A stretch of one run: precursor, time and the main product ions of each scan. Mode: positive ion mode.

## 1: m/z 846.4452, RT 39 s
119.0851:14 / 135.0796:3 / 281.1380:7 / 415.2117:100 / 432.2383:46 / 846.4440:18

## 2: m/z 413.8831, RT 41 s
100.1116:3 / 115.0566:3 / 117.0687:3 / 119.0857:100 / 120.0881:8 / 121.1024:3 / 129.0521:4 / 133.0644:26 / 134.0657:5 / 135.0785:8 / 150.0678:3 / 197.1311:6 / 267.1218:3 / 279.1184:9 / 280.1260:3 / 353.0296:10 / 354.0324:13 / 397.1960:9 / 397.3187:4

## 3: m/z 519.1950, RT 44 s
437.1937:100 / 459.1759:8 / 519.1944:13

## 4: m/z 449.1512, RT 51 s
163.0138:3 / 260.9922:7 / 335.1239:2 / 337.0230:44 / 389.3429:5 / 391.1623:3 / 393.0853:100 / 403.3508:3 / 413.3416:7 / 431.3511:11 / 449.1479:82

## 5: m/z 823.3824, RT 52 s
407.1798:2 / 409.1725:29 / 437.1925:100 / 438.1971:4 / 439.1957:2 / 453.1681:11 / 454.1697:4 / 455.1653:8 / 823.3804:51

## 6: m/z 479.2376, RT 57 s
345.1819:1 / 381.1111:1 / 419.1078:1 / 419.1820:15 / 419.2104:2 / 434.1820:1 / 461.3624:2 / 462.2254:4 / 479.2396:100

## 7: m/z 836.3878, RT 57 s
185.1873:2 / 405.1634:4 / 415.2109:13 / 421.1708:7 / 421.1928:15 / 421.2084:15 / 422.1907:32 / 437.1935:96 / 438.1955:100 / 449.1501:3 / 452.2061:3 / 776.2471:3 / 819.5391:2 / 836.3857:91

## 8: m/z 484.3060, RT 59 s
88.1120:68 / 89.0599:2 / 100.1108:3 / 133.0853:5 / 177.1111:4 / 261.2581:3 / 273.2588:3 / 279.2313:3 / 281.2444:3 / 291.2288:5 / 317.2470:3 / 327.2021:15 / 337.2408:3 / 385.3448:3 / 389.3374:7 / 403.3560:27 / 413.3408:19 / 421.3687:8 / 431.3508:41 / 449.3606:32 / 467.3731:42 / 484.3057:100

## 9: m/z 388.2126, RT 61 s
88.1127:4 / 105.0706:4 / 129.0542:13 / 163.0749:7 / 175.0142:29 / 183.1142:3 / 231.0759:6 / 241.0635:4 / 241.1783:4 / 259.0689:6 / 259.1897:4 / 293.2481:3 / 315.1341:75 / 328.0809:7 / 332.1300:4 / 335.2533:3 / 339.2192:5 / 343.1526:4 / 353.2699:4 / 371.1966:100 / 371.3168:16 / 388.2113:86

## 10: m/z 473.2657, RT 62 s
59.0625:30 / 331.1301:1 / 391.1602:1 / 413.3402:1 / 437.3419:1 / 455.3492:2 / 473.2647:100

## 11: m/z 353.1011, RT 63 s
74.0989:1 / 75.0987:3 / 81.0730:1 / 119.0842:1 / 159.1172:2 / 171.1107:1 / 232.9203:2 / 237.1692:2 / 251.1609:2 / 263.0321:2 / 265.1760:2 / 271.1636:3 / 293.2102:2 / 293.2477:2 / 303.2328:11 / 317.2863:1 / 321.1696:1 / 321.2053:5 / 321.2383:3 / 335.2579:3 / 336.2823:1 / 353.0991:100

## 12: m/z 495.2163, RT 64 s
104.1042:1 / 124.9991:2 / 184.0726:28 / 185.0763:8 / 258.1079:1 / 312.2627:1 / 374.9361:1 / 389.3399:2 / 417.3348:1 / 435.1596:2 / 435.1767:1 / 435.3528:1 / 437.1992:1 / 441.3234:1 / 459.3690:1 / 477.2226:1 / 477.3157:6 / 495.2136:100

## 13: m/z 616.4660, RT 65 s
89.0620:2 / 104.1054:1 / 131.0754:2 / 133.0844:6 / 141.1645:1 / 177.1110:3 / 185.1869:1 / 229.2147:1 / 230.2483:2 / 309.1995:2 / 317.1782:2 / 415.2529:1 / 459.2795:9 / 498.1405:2 / 500.2419:4 / 540.2939:2 / 556.2659:6 / 556.3182:2 / 557.1656:6 / 599.4349:12 / 614.4625:2 / 616.4636:100

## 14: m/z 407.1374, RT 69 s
99.0810:1 / 155.0115:1 / 175.0117:1 / 295.0305:2 / 305.1099:2 / 347.2165:2 / 347.2953:1 / 351.0894:7 / 365.1595:2 / 389.3068:4 / 389.3327:6 / 407.1434:100

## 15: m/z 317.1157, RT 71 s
83.0882:1 / 98.9762:2 / 123.1147:1 / 196.9508:3 / 236.2477:1 / 239.2038:2 / 256.9637:11 / 264.2408:2 / 274.9716:1 / 274.9840:1 / 281.2677:4 / 282.2134:2 / 282.2513:7 / 299.1721:1 / 299.2385:1 / 300.2598:6 / 317.1145:100

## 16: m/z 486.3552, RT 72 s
71.0635:2 / 88.1124:78 / 97.0989:5 / 123.0779:2 / 181.1219:2 / 191.1781:2 / 199.0674:2 / 279.2309:3 / 303.2639:2 / 391.3464:4 / 397.3410:2 / 399.2441:15 / 405.3744:11 / 415.3597:19 / 433.3690:18 / 441.2254:4 / 451.3636:2 / 451.3774:9 / 469.3594:3 / 469.3764:3 / 469.3952:6 / 486.3549:100

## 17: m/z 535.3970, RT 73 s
104.1062:1 / 219.1326:1 / 251.0448:1 / 255.1572:1 / 283.1887:1 / 307.1168:1 / 339.2493:35 / 339.2701:2 / 363.1717:2 / 414.9524:2 / 419.2378:2 / 432.9590:1 / 453.1634:1 / 475.2820:1 / 475.3025:5 / 475.3582:3 / 476.2093:4 / 476.2510:3 / 499.3777:2 / 500.3804:2 / 517.3877:2 / 535.3964:100

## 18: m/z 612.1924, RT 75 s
215.1460:3 / 223.0497:9 / 271.2061:5 / 279.1137:17 / 335.1763:14 / 357.0675:4 / 483.0350:5 / 509.2016:14 / 539.0974:25 / 552.3632:3 / 565.1501:6 / 593.2571:4 / 595.1597:100 / 612.1887:48

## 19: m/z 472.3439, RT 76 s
74.0988:3 / 81.0698:2 / 83.0872:2 / 85.0277:2 / 95.0867:2 / 113.0607:1 / 119.0843:18 / 120.0872:3 / 133.0671:1 / 295.1129:2 / 377.3373:7 / 391.3555:3 / 395.3482:11 / 399.2476:4 / 401.3423:6 / 419.3525:9 / 437.3622:10 / 437.3799:2 / 455.2422:33 / 455.3470:2 / 455.3761:19 / 472.3426:100

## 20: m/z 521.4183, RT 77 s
86.0974:3 / 104.1072:13 / 105.1105:4 / 124.9993:5 / 184.0729:100 / 185.0759:29 / 338.2758:2 / 503.3330:26 / 519.6680:2

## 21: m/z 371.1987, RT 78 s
57.0708:2 / 59.0642:2 / 83.0516:2 / 101.0607:2 / 117.0705:1 / 119.0857:1 / 121.1043:2 / 129.0540:4 / 147.0608:1 / 147.1158:2 / 159.0193:19 / 173.0367:1 / 183.1340:1 / 184.0748:1 / 215.0814:10 / 229.0994:1 / 233.2279:3 / 241.1797:2 / 259.1906:1 / 267.0018:1 / 311.2580:7 / 371.1977:100

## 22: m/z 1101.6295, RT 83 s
499.2224:2 / 523.2217:2 / 542.3203:1 / 558.2954:15 / 582.2950:17 / 1101.6307:100

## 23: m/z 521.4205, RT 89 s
86.0970:4 / 104.1072:23 / 105.1105:6 / 124.9996:6 / 184.0731:100 / 185.0760:27 / 258.1099:2 / 338.2773:4 / 444.2596:2 / 503.3331:40 / 503.4095:3 / 519.6704:3

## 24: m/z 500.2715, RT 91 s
119.0824:3 / 120.9656:4 / 184.0726:6 / 185.0748:7 / 186.0756:10 / 187.0818:4 / 195.0012:4 / 337.2741:10 / 359.2483:2 / 377.2691:6 / 439.2237:14 / 441.2245:2 / 441.2501:4 / 457.2336:65 / 482.3484:2 / 483.2741:5 / 483.3315:2 / 500.2751:100

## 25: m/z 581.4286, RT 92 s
56.0524:1 / 86.0978:17 / 104.1080:2 / 184.0731:5 / 198.0916:2 / 302.1402:2 / 302.1616:1 / 496.3394:1 / 510.3528:5 / 510.3772:2 / 518.3135:3 / 519.3293:3 / 523.3493:1 / 525.1804:4 / 546.4199:3 / 551.3124:7 / 551.8172:1 / 564.2006:2 / 581.4296:100

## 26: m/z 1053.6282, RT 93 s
104.1066:1 / 459.2480:1 / 475.2208:2 / 483.2537:1 / 499.2255:1 / 518.3218:4 / 519.3251:2 / 534.2953:13 / 535.2985:1 / 542.3181:2 / 558.2965:13 / 993.4669:1 / 1037.6555:1 / 1050.2352:1 / 1053.6311:100

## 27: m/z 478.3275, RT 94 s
62.0605:1 / 86.0969:2 / 124.9983:1 / 163.0150:3 / 166.0618:1 / 181.0249:1 / 184.0720:1 / 198.0522:1 / 263.2383:1 / 306.2755:3 / 306.2891:1 / 337.2736:18 / 405.1246:1 / 417.2444:1 / 419.2557:7 / 460.2825:7 / 460.3915:1 / 461.1790:1 / 478.3297:100

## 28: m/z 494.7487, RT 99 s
86.1012:5 / 89.0609:5 / 104.1068:6 / 125.0005:19 / 133.1041:3 / 184.0728:100 / 236.9295:4 / 303.2321:10 / 311.2706:5 / 327.2023:26 / 417.3736:6 / 431.1801:30 / 435.1837:42 / 435.3486:12 / 437.2073:6 / 441.3692:12 / 459.3802:9 / 459.3984:9 / 473.3454:19 / 477.3687:12 / 477.3882:9

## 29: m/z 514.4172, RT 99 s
89.0615:5 / 90.0644:2 / 104.1113:2 / 133.0856:12 / 134.0893:4 / 135.0927:3 / 155.0979:1 / 177.1110:4 / 178.1148:2 / 179.1153:3 / 221.1371:2 / 241.1539:2 / 327.2018:11 / 328.2019:16 / 329.2050:32 / 406.2512:5 / 414.7567:8 / 415.2635:2 / 461.3979:2 / 479.3844:4 / 497.3971:16 / 514.4215:100

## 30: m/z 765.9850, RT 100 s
104.1079:3 / 459.2477:21 / 460.2538:3 / 518.3211:100 / 519.3252:15 / 765.9850:16

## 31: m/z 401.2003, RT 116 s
85.0306:2 / 159.1274:1 / 267.1597:1 / 319.1979:3 / 341.0937:9 / 341.1803:12 / 343.1935:1 / 352.2861:2 / 359.1723:1 / 359.1902:1 / 383.3331:1 / 384.3174:2 / 401.1969:100

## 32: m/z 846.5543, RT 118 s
104.1084:2 / 133.0606:1 / 184.0729:2 / 262.0871:1 / 463.2208:12 / 485.2641:11 / 532.3347:1 / 542.5988:1 / 544.3384:44 / 566.3199:4 / 635.4830:1 / 786.4116:2 / 787.3578:1 / 792.5303:1 / 828.5330:2 / 846.5580:100

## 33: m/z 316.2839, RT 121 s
57.0717:1 / 69.0700:1 / 70.0685:2 / 85.0991:1 / 87.0453:9 / 88.0757:1 / 102.0907:1 / 141.1304:1 / 151.1484:1 / 153.1283:1 / 214.9498:1 / 230.2486:2 / 256.2628:24 / 256.9630:3 / 267.2310:5 / 274.9730:1 / 281.2425:2 / 285.2463:3 / 299.2600:4 / 316.2843:100

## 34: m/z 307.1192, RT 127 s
55.0578:1 / 65.0404:3 / 69.0344:2 / 105.0711:6 / 107.0868:3 / 111.0444:3 / 127.0385:3 / 133.0639:51 / 135.0818:10 / 159.0794:1 / 173.0439:1 / 220.1811:3 / 247.0028:4 / 261.1100:4 / 290.2806:3 / 307.1151:100

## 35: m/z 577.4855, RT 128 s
88.1122:29 / 89.1141:8 / 119.0844:44 / 120.0880:15 / 133.0638:10 / 134.0670:4 / 139.1107:3 / 185.1159:3 / 263.1263:12 / 264.1302:9 / 279.2290:3 / 307.1157:3 / 375.3625:5 / 391.3580:3 / 397.1964:8 / 398.2042:14 / 412.1809:5 / 531.2733:8 / 532.2767:100 / 541.4579:6 / 559.4691:21 / 577.4810:89

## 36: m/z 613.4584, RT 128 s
104.1061:12 / 279.2318:1 / 298.2406:1 / 335.1234:1 / 335.2159:1 / 361.2349:1 / 471.1104:1 / 472.2858:1 / 531.1644:1 / 553.2548:15 / 553.3251:1 / 560.4755:2 / 571.1136:2 / 577.4131:1 / 578.4839:6 / 581.3741:1 / 595.4426:1 / 596.4965:3 / 611.4788:1 / 611.5259:1 / 613.4503:100

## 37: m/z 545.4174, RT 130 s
104.1060:4 / 105.1103:1 / 146.9810:3 / 184.0737:1 / 340.2942:2 / 353.1890:1 / 399.3358:1 / 485.2613:7 / 486.2663:33 / 487.2771:1 / 527.4097:3 / 545.4171:100

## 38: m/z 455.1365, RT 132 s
111.0431:1 / 123.1170:1 / 212.2374:1 / 295.1945:3 / 296.1952:2 / 323.2232:1 / 377.3441:4 / 392.3575:2 / 392.3700:2 / 395.1756:2 / 395.2456:6 / 395.3532:5 / 402.3423:1 / 402.3600:2 / 420.3522:1 / 437.2094:1 / 437.3496:2 / 455.1363:100

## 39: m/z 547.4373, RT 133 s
59.0621:16 / 86.0967:3 / 119.0853:17 / 133.0648:3 / 146.9811:30 / 147.9846:3 / 263.1264:3 / 341.3059:10 / 342.3093:30 / 397.2024:3 / 397.3099:2 / 433.3326:4 / 487.2798:17 / 488.2835:100 / 529.4270:6 / 531.2753:39 / 545.6038:4 / 547.4319:23

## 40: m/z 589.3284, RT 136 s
59.0624:23 / 531.2744:1 / 587.4323:1 / 587.5170:1 / 589.3291:100

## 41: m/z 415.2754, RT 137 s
119.0846:10 / 295.1938:100 / 313.2045:32 / 331.2148:4 / 355.2159:10 / 355.2506:5

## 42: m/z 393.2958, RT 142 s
95.0832:1 / 131.0875:2 / 150.0257:5 / 229.1905:1 / 311.2592:9 / 327.2270:9 / 375.3312:2 / 393.2979:100

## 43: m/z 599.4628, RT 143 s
104.1063:2 / 321.2089:2 / 321.2610:1 / 377.0941:1 / 479.2051:2 / 479.3358:1 / 524.3676:1 / 539.1895:3 / 539.2976:1 / 539.3566:1 / 559.1685:1 / 563.3217:3 / 581.4537:4 / 581.5206:1 / 599.4655:100

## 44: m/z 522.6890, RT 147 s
59.0683:4 / 86.1052:5 / 104.1081:20 / 125.0016:10 / 184.0734:100 / 185.0781:4 / 258.1112:4 / 403.2165:24 / 460.2187:8 / 477.2349:10 / 478.2477:4 / 486.3946:6 / 486.4086:4 / 487.4188:11 / 491.8005:6 / 501.2980:6 / 501.3770:39 / 504.3439:22 / 504.4276:6 / 505.3445:7 / 505.4267:24 / 506.3705:4

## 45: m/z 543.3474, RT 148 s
86.0979:1 / 104.1081:14 / 162.9461:2 / 184.0727:2 / 240.0998:2 / 316.9517:1 / 329.2076:1 / 341.3058:4 / 373.1957:1 / 447.2210:2 / 447.2878:1 / 459.2200:4 / 477.2318:2 / 503.2447:1 / 504.8008:1 / 506.2949:4 / 506.3630:14 / 507.3654:3 / 513.8088:7 / 514.3120:2 / 541.6147:1 / 543.3465:100

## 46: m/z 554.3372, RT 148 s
104.1071:19 / 146.9791:2 / 203.0082:11 / 214.0803:3 / 262.0780:9 / 264.8962:2 / 294.9126:3 / 327.1980:4 / 341.3028:2 / 377.0891:14 / 384.1801:3 / 420.1949:4 / 433.1593:6 / 487.2797:4 / 496.3382:2 / 506.2980:9 / 519.4030:3 / 537.1942:17 / 537.4444:6 / 546.3559:6 / 552.5593:6 / 554.3373:100

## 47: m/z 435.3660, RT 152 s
67.0568:3 / 71.0913:3 / 89.0605:15 / 133.0855:18 / 133.1048:5 / 151.0985:5 / 159.1223:3 / 171.1178:4 / 184.0743:4 / 187.1484:4 / 195.1258:3 / 239.1479:100 / 279.2331:5 / 289.2512:4 / 291.2300:4 / 291.2493:4 / 293.2473:8 / 305.2437:13 / 399.3222:13 / 399.3416:9 / 417.3364:27 / 417.3693:10

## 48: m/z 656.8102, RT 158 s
337.0235:3 / 393.0865:3 / 395.0912:3 / 525.1794:10 / 526.1812:4 / 527.1873:8 / 528.1876:7 / 581.2419:36 / 582.2443:11 / 583.2481:21 / 584.2521:35 / 637.3062:94 / 638.3116:22 / 639.3113:28 / 640.3155:100 / 648.3026:3 / 648.8010:2 / 654.3326:12 / 656.8116:18

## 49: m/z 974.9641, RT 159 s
581.2432:16 / 582.2468:2 / 637.3075:100 / 638.3110:21 / 639.3141:2 / 654.3339:15 / 655.3381:3 / 659.2894:76 / 660.2924:14 / 966.4482:3 / 966.9506:3 / 974.9615:52

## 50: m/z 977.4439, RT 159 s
659.2891:100 / 659.7891:3 / 660.2932:20 / 977.4410:68

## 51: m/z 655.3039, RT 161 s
337.0250:3 / 393.0876:3 / 394.0909:3 / 525.1821:5 / 526.1858:12 / 581.2452:11 / 582.2486:42 / 637.3082:4 / 638.3110:100

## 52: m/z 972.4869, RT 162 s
581.2435:13 / 637.3074:100 / 638.3110:20 / 654.3338:27 / 655.3372:6 / 972.4850:15

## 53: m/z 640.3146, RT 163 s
337.0238:2 / 338.0267:1 / 339.0295:2 / 340.0325:1 / 393.0870:2 / 394.0893:1 / 395.0914:2 / 396.0946:1 / 469.1197:2 / 471.1238:1 / 472.1259:1 / 525.1810:3 / 526.1836:1 / 527.1863:6 / 528.1896:10 / 581.2437:3 / 582.2476:1 / 583.2493:13 / 584.2534:42 / 640.3161:100

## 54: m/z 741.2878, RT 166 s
659.2885:91 / 681.4323:2 / 738.9006:2 / 741.2917:100

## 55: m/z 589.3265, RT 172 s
59.0619:37 / 589.3282:100

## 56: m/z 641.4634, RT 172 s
102.1273:6 / 325.2139:12 / 361.2333:100 / 469.1234:3 / 528.1960:3 / 581.2438:9 / 581.3506:12 / 588.5173:5 / 623.4446:4

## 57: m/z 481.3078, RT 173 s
183.0618:2 / 274.9879:1 / 319.2974:1 / 323.2234:1 / 338.9760:2 / 375.3615:2 / 385.3430:3 / 403.3685:1 / 417.3267:5 / 420.9731:2 / 421.1700:2 / 421.2932:3 / 421.3660:1 / 439.3057:2 / 440.3183:1 / 445.3966:2 / 463.3405:2 / 463.3628:1 / 463.3815:3 / 463.4203:1 / 479.7839:3 / 481.3139:100

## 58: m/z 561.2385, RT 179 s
321.2781:1 / 356.3268:1 / 501.2957:2 / 502.2998:6 / 525.4605:1 / 543.3782:1 / 543.4739:3 / 561.2376:100

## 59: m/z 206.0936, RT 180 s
62.9290:7 / 116.0553:5 / 145.0971:17 / 149.0228:34 / 150.0285:100 / 164.9494:27 / 182.9622:25 / 192.9623:29

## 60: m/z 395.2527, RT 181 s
95.0852:3 / 119.0857:17 / 121.1035:11 / 133.0630:4 / 133.0833:16 / 149.1309:8 / 155.0296:6 / 195.1210:35 / 196.1243:9 / 223.1279:10 / 239.1974:21 / 261.1157:5 / 293.2506:6 / 335.2252:81 / 335.2963:25 / 363.2882:19 / 377.2478:13 / 377.3391:10 / 378.3313:66 / 395.2532:100

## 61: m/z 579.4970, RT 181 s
97.1011:3 / 121.1027:1 / 125.0956:5 / 125.1341:2 / 139.1104:3 / 163.1528:2 / 171.1003:4 / 185.1132:5 / 263.2338:2 / 279.2291:2 / 301.1403:22 / 319.2658:2 / 435.3859:3 / 519.2943:1 / 519.3715:1 / 543.4617:2 / 543.4816:3 / 544.4377:2 / 547.4138:1 / 561.4405:2 / 561.4893:36 / 579.4968:100

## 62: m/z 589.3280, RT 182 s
59.0624:34 / 571.4628:1 / 571.4822:1 / 587.4288:2 / 589.3280:100

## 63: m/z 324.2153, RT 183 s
71.0865:5 / 104.9921:12 / 149.0231:100 / 205.0843:39 / 279.1555:89 / 307.2633:53 / 324.2170:90

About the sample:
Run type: pooled QC
Title: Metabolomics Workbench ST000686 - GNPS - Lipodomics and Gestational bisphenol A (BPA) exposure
